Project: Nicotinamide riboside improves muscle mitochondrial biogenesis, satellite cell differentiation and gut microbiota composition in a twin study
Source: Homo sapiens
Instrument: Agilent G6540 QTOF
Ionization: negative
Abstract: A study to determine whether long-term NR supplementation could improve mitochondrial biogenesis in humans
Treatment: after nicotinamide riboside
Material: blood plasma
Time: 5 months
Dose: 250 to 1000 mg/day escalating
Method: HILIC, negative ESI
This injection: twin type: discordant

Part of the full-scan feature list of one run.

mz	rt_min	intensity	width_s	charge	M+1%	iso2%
487.001	6.05	8.9e2	32	-	-	-
338.993	6.05	8.6e2	12	-	-	-
384.997	6.05	8.6e2	26	-	-	-
354.988	6.06	8.7e2	9	-	-	-
224.997	6.06	8.6e2	7	-	-	-
505.002	6.06	8.4e2	26	-	-	-
458.990	6.06	8.4e2	12	-	-	-
341.000	6.06	8.0e2	21	-	-	-
579.000	6.06	7.9e2	20	-	-	-
382.998	6.06	7.9e2	24	-	-	-
366.994	6.06	7.8e2	6	-	-	-
524.998	6.07	1.1e3	10	-	-	-
218.988	6.07	9.2e2	4	-	-	-
582.999	6.07	8.7e2	17	-	-	-
484.992	6.07	8.7e2	18	-	-	-
421.000	6.07	7.8e2	12	-	-	-
522.998	6.07	7.8e2	8	-	-	-
572.995	6.08	7.7e2	6	-	-	-
400.994	6.09	8.6e2	9	-	-	-
563.004	6.09	8.5e2	7	-	-	-
543.003	6.09	8.3e2	4	-	-	-
294.984	6.11	1.2e3	36	-	-	-
580.998	6.11	7.9e2	15	-	-	-
424.990	6.12	9.1e2	3	-	-	-
474.989	6.12	8.7e2	3	-	-	-
482.999	6.12	8.5e2	8	-	-	-
679.002	6.12	7.8e2	3	-	-	-
530.996	6.13	8.5e2	31	-	-	-
322.996	6.13	8.4e2	25	-	-	-
975.009	6.13	8.3e2	7	-	-	-
430.994	6.13	8.1e2	22	-	-	-
587.000	6.13	7.8e2	7	-	-	-
668.999	6.13	7.7e2	20	-	-	-
465.003	6.13	7.7e2	5	-	-	-
344.982	6.14	8.6e2	5	-	-	-
268.987	6.15	1.2e3	21	-	-	-
350.995	6.15	1.0e3	7	-	-	-
496.990	6.15	9.6e2	7	-	-	-
526.998	6.15	8.7e2	8	-	-	-
372.993	6.15	7.7e2	8	-	-	-
248.961	6.16	8.4e2	7	-	-	-
382.997	6.17	9.6e2	11	-	-	-
697.007	6.18	7.7e2	10	-	-	-
502.995	6.19	1.0e3	16	-	-	-
340.998	6.20	9.9e2	25	-	-	-
390.998	6.20	9.8e2	7	-	-	-
463.001	6.21	9.2e2	12	-	-	-
435.002	6.22	9.4e2	6	-	-	-
314.990	6.23	1.1e3	9	-	-	-
555.002	6.23	9.2e2	7	-	-	-
344.988	6.23	9.2e2	6	-	-	-
368.984	6.23	8.3e2	4	-	-	-
336.989	6.23	7.9e2	12	-	-	-
306.999	6.23	7.9e2	15	-	-	-
186.104	6.24	9.8e2	29	-	-	-
679.003	6.24	8.4e2	26	-	-	-
572.988	6.24	8.0e2	8	-	-	-
438.996	6.25	9.7e2	10	-	-	-
472.997	6.25	9.2e2	23	-	-	-
484.998	6.25	9.2e2	7	-	-	-
416.997	6.25	8.2e2	18	-	-	-
630.999	6.25	7.8e2	27	-	-	-
187.942	6.26	1.2e3	24	-	-	-
423.002	6.26	1.0e3	13	-	-	-
440.997	6.26	1.0e3	9	-	-	-
434.995	6.26	9.8e2	11	-	-	-
368.993	6.26	9.6e2	4	-	-	-
418.995	6.26	9.4e2	13	-	-	-
426.987	6.26	9.2e2	13	-	-	-
384.995	6.26	8.8e2	14	-	-	-
350.991	6.26	8.7e2	24	-	-	-
410.990	6.26	8.0e2	7	-	-	-
636.993	6.28	9.7e2	9	-	-	-
646.997	6.28	9.6e2	15	-	-	-
522.997	6.28	8.7e2	42	-	-	-
402.990	6.28	8.6e2	10	-	-	-
481.004	6.28	8.6e2	6	-	-	-
552.993	6.28	8.0e2	23	-	-	-
577.006	6.28	7.8e2	4	-	-	-
640.998	6.28	7.7e2	51	-	-	-
501.003	6.29	8.5e2	7	-	-	-
565.003	6.29	8.2e2	5	-	-	-
540.994	6.29	8.2e2	13	-	-	-
564.997	6.30	9.2e2	43	-	-	-
532.998	6.30	8.8e2	9	-	-	-
250.995	6.30	8.0e2	12	-	-	-
572.997	6.30	7.9e2	8	-	-	-
719.005	6.30	7.7e2	46	-	-	-
626.998	6.31	8.7e2	21	-	-	-
462.993	6.31	8.5e2	8	-	-	-
424.990	6.31	8.2e2	9	-	-	-
669.007	6.31	8.2e2	9	-	-	-
450.994	6.31	7.9e2	9	-	-	-
326.994	6.32	1.1e3	6	-	-	-
218.991	6.32	8.2e2	9	-	-	-
398.995	6.32	8.0e2	10	-	-	-
414.993	6.32	7.7e2	4	-	-	-
259.000	6.33	1.1e3	12	-	-	-
765.001	6.33	7.8e2	11	-	-	-
444.992	6.34	9.5e2	13	-	-	-
